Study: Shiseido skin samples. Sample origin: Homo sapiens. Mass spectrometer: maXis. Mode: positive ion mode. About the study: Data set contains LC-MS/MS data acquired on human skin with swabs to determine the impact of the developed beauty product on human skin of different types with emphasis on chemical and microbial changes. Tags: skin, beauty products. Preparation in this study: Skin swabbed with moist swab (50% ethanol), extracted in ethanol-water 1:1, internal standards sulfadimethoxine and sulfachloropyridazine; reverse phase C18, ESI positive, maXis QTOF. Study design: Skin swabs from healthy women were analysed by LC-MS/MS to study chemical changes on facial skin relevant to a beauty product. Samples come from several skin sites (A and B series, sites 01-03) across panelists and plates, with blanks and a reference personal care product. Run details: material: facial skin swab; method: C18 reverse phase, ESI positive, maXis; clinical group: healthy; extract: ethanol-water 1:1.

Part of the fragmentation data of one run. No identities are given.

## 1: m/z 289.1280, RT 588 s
[peak 224.9077 100 / peak 287.1118 91 / peak 287.0948 76 / peak 241.9215 70]

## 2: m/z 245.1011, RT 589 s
[peak 245.1004 100 / peak 201.1095 17 / peak 107.9776 14 / peak 124.0915 10]

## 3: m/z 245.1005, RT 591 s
[peak 245.0982 100 / peak 107.9728 14]

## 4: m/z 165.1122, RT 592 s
[peak 165.1059 100 / peak 164.1143 33 / peak 164.0385 24 / peak 165.1727 14]

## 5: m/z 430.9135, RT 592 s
[peak 226.9495 100 / peak 294.9402 73 / peak 158.9616 65 / peak 227.9511 25 / peak 429.2393 24 / peak 296.9899 20 / peak 429.2805 20 / peak 236.1002 18 / peak 368.8775 16 / peak 317.3491 15 / peak 365.1427 14 / peak 430.9199 9 / peak 233.9136 9 / peak 228.2697 8 / peak 386.8726 7 / peak 208.9723 5]

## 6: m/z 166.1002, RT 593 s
[peak 166.1010 100 / peak 124.0936 17 / peak 148.0881 17 / peak 125.1070 13]

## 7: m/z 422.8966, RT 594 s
[peak 240.9198 100 / peak 360.8608 92 / peak 308.9098 88 / peak 241.9219 51 / peak 330.9010 31 / peak 90.9798 28 / peak 242.9153 25 / peak 222.9074 22 / peak 353.2130 20 / peak 358.8430 20 / peak 310.9103 19 / peak 262.8914 19 / peak 421.2474 19 / peak 353.7936 18 / peak 376.8834 17 / peak 258.9299 17 / peak 223.9032 17 / peak 407.1876 17 / peak 224.0312 16 / peak 260.2498 15 / peak 218.9211 13 / peak 377.8882 13]

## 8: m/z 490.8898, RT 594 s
[peak 240.9205 100 / peak 322.8721 78 / peak 400.8576 67 / peak 308.9049 65 / peak 262.9058 54 / peak 332.8860 54 / peak 216.9273 44 / peak 246.8074 41 / peak 489.3264 40 / peak 330.8842 38 / peak 445.8913 37 / peak 244.8859 37 / peak 360.8504 37 / peak 398.8764 36 / peak 423.2218 36 / peak 376.8910 36 / peak 401.8446 35 / peak 304.8564 32 / peak 323.8849 31 / peak 428.8354 29 / peak 245.1584 28 / peak 241.9179 28]

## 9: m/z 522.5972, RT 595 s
[peak 522.5941 100 / peak 458.8448 34 / peak 520.5779 26 / peak 184.8928 18 / peak 271.3181 15 / peak 218.9216 13 / peak 478.7917 11 / peak 442.9804 10 / peak 428.8437 10 / peak 283.1224 10 / peak 326.1431 9 / peak 430.8588 9 / peak 363.8556 8 / peak 179.8398 7 / peak 240.9225 7 / peak 390.8469 7 / peak 216.9220 6 / peak 254.9068 6 / peak 519.4212 5 / peak 212.0782 5]

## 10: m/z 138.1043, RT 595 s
[peak 138.1023 100 / peak 123.8223 2]

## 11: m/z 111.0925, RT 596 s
[peak 111.0936 100 / peak 99.5122 9 / peak 90.4972 8 / peak 99.5319 7 / peak 90.8079 3]

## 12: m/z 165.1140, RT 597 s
[peak 165.1114 100 / peak 147.9904 15 / peak 107.0605 13 / peak 145.9567 12 / peak 149.0854 9 / peak 162.0062 9 / peak 147.0930 8 / peak 162.9613 8 / peak 109.0751 8 / peak 135.9752 7 / peak 84.9544 5 / peak 147.9264 2]

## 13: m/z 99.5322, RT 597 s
[peak 88.0243 100 / peak 97.0299 54 / peak 79.0178 30 / peak 78.9976 12 / peak 98.0098 11 / peak 91.0271 5 / peak 87.9837 4 / peak 89.0040 4 / peak 97.0087 4]

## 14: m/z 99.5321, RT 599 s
[peak 88.0238 100 / peak 97.0294 78 / peak 79.0184 41 / peak 96.0098 5 / peak 98.0053 3 / peak 98.0281 3 / peak 87.0051 3 / peak 91.0279 2]

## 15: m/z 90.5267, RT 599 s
[peak 88.0246 100 / peak 79.0174 29 / peak 79.0913 5]

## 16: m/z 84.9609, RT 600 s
[peak 84.9608 100]

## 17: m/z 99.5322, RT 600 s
[peak 88.0234 100 / peak 97.0288 65 / peak 79.0181 35 / peak 96.0082 9 / peak 86.0221 4 / peak 87.0049 3 / peak 98.0280 3 / peak 82.0191 3 / peak 90.0191 3 / peak 87.9928 3 / peak 89.0238 2]

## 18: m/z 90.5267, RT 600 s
[peak 88.0235 100 / peak 79.0183 42 / peak 90.5256 30 / peak 79.5185 9 / peak 81.5209 9 / peak 87.5076 8 / peak 89.0254 5]

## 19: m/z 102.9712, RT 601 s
[peak 84.9603 100 / peak 102.9706 55 / peak 88.0239 30 / peak 97.0282 17 / peak 79.0179 15 / peak 100.0337 5 / peak 85.9642 5 / peak 99.0220 4 / peak 101.0295 4]
